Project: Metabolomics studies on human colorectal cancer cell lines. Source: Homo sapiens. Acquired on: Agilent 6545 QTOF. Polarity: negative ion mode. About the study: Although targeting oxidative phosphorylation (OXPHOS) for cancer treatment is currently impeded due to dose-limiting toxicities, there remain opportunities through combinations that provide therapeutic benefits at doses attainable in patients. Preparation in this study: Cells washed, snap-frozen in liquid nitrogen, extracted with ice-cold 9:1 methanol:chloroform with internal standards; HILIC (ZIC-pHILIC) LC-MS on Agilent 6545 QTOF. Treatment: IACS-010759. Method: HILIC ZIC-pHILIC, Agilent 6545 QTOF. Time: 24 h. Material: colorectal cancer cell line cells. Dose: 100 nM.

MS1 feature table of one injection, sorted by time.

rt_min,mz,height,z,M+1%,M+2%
8.88,389.082,2.1e3,-,-,-
8.90,312.171,3.2e3,-,-,-
8.90,189.032,3.1e3,-,-,-
8.90,380.904,2.5e3,-,-,-
8.90,94.005,2.2e3,-,-,-
8.92,258.940,3.4e3,-,-,-
8.92,113.024,2.1e3,-,-,-
8.94,594.988,2.1e3,-,-,-
8.96,252.034,8.3e3,-,-,-
8.96,389.077,2.0e3,-,-,-
8.99,352.098,9.7e3,-,-,-
9.00,380.999,2.2e3,-,-,-
9.02,326.031,3.1e3,-,-,-
9.05,603.987,3.1e3,-,-,-
9.05,498.978,2.1e3,-,-,-
9.06,189.032,2.0e3,-,-,-
9.07,120.053,5.7e3,-,-,-
9.09,251.030,2.0e3,-,-,-
9.10,418.099,4.3e3,-,-,-
9.11,138.942,2.1e3,-,-,-
9.11,389.080,2.1e3,-,-,-
9.12,108.020,2.1e3,-,-,-
9.14,391.093,2.9e3,-,-,-
9.15,352.098,9.0e3,-,-,-
9.15,434.123,2.6e3,-,-,-
9.16,297.172,2.4e3,-,-,-
9.16,98.956,2.3e3,-,-,-
9.17,110.976,4.3e3,-,-,-
9.17,189.034,3.2e3,-,-,-
9.18,344.041,2.2e3,-,-,-
9.21,394.997,4.2e3,-,-,-
9.21,373.088,2.6e3,-,-,-
9.23,120.053,5.2e3,-,-,-
9.25,233.020,6.2e3,-,-,-
9.25,195.033,3.7e3,-,-,-
9.27,326.030,3.0e3,-,-,-
9.28,198.971,2.4e3,-,-,-
9.28,438.241,2.2e3,-,-,-
9.29,324.079,2.1e3,-,-,-
9.30,240.085,5.3e3,-,-,-
9.30,571.186,4.1e3,-,-,-
9.30,240.103,3.2e3,-,-,-
9.32,544.294,3.5e3,-,-,-
9.32,226.089,2.2e3,-,-,-
9.33,262.067,2.8e3,-,-,-
9.33,138.019,2.3e3,-,-,-
9.34,281.119,9.6e3,-,-,-
9.34,400.055,7.1e3,-,-,-
9.34,321.080,6.1e3,-,-,-
9.34,445.200,4.2e3,-,-,-
9.34,104.011,3.7e3,-,-,-
9.34,220.126,2.4e3,-,-,-
9.34,323.100,2.3e3,-,-,-
9.34,581.958,2.3e3,-,-,-
9.35,400.078,3.3e3,-,-,-
9.35,530.278,3.2e3,1,35,-
9.35,456.234,3.0e3,-,-,-
9.36,392.067,6.5e3,-,-,-
9.36,233.039,2.9e3,-,-,-
9.37,146.096,5.9e3,-,-,-
9.37,394.997,4.3e3,-,-,-
9.37,321.101,3.0e3,-,-,-
9.37,293.196,2.2e3,-,-,-
9.37,252.998,2.1e3,-,-,-
9.38,353.100,2.9e3,-,-,-
9.38,471.967,2.7e3,-,-,-
9.39,253.018,2.6e3,-,-,-
9.41,220.108,4.4e3,-,-,-
9.41,244.099,3.7e3,-,-,-
9.42,88.040,9.6e3,-,-,-
9.42,103.999,7.5e3,-,-,-
9.42,88.052,5.7e3,-,-,-
9.42,203.092,2.0e3,-,-,-
9.43,325.204,4.9e3,-,-,-
9.43,331.001,3.3e3,-,-,-
9.43,265.148,2.7e3,-,-,-
9.44,544.993,2.5e3,-,-,-
9.44,244.119,2.4e3,-,-,-
9.44,144.030,2.4e3,-,-,-
9.44,558.309,2.1e3,-,-,-
9.44,208.025,2.0e3,-,-,-
9.46,211.097,3.4e3,-,-,-
9.46,282.102,2.7e3,-,-,-
9.47,392.091,3.9e3,-,-,-
9.51,112.028,2.4e3,-,-,-
9.52,84.021,2.9e3,-,-,-
9.53,418.099,4.7e3,-,-,-
9.54,391.094,3.0e3,-,-,-
9.54,594.990,2.2e3,-,-,-
9.55,180.034,2.3e3,-,-,-
9.56,416.111,4.4e3,-,-,-
9.56,138.019,2.3e3,-,-,-
9.57,166.070,2.7e3,-,-,-
9.59,444.997,3.3e3,-,-,-
9.59,189.038,2.4e3,-,-,-
9.61,164.019,6.0e3,-,-,-
9.61,129.021,2.1e3,-,-,-
9.62,302.063,2.2e3,-,-,-
9.63,231.004,5.3e3,-,-,-
9.63,437.087,2.3e3,-,-,-
